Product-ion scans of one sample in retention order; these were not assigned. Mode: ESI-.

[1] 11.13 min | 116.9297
{100.926, 79%} / {116.929, 100%}

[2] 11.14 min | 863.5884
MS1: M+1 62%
{126.905, 22%} / {281.245, 6%} / {283.264, 43%} / {284.270, 7%} / {301.218, 100%} / {302.222, 20%} / {519.350, 6%} / {537.304, 14%} / {538.308, 9%} / {803.566, 13%}

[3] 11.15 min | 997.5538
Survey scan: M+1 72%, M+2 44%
{126.904, 4%} / {997.555, 100%}

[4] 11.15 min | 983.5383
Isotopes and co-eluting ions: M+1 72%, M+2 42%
{126.906, 6%} / {983.542, 100%}

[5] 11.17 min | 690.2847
{134.895, 21%} / {284.260, 100%} / {642.577, 74%} / {643.573, 32%}

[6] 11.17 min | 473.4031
{219.088, 100%} / {387.277, 50%} / {457.358, 57%}

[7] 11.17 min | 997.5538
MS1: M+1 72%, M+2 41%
{126.908, 4%} / {585.183, 4%} / {997.557, 100%}

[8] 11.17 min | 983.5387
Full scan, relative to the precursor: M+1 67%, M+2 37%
{587.195, 5%} / {983.541, 100%}

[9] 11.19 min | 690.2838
{284.261, 100%} / {285.265, 23%} / {642.575, 43%} / {643.579, 22%}

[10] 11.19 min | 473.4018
{219.090, 57%} / {220.095, 76%} / {387.277, 97%} / {457.356, 100%} / {458.356, 57%}

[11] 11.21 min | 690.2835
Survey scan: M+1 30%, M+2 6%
{284.260, 100%} / {285.264, 27%} / {642.576, 25%} / {643.578, 15%} / {644.581, 9%}

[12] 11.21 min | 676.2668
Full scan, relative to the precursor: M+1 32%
{126.905, 100%}

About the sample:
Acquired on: Bruker timsTOF
Study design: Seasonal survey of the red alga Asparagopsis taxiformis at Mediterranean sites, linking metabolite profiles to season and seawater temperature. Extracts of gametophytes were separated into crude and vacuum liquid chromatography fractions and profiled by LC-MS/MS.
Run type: blank
Title: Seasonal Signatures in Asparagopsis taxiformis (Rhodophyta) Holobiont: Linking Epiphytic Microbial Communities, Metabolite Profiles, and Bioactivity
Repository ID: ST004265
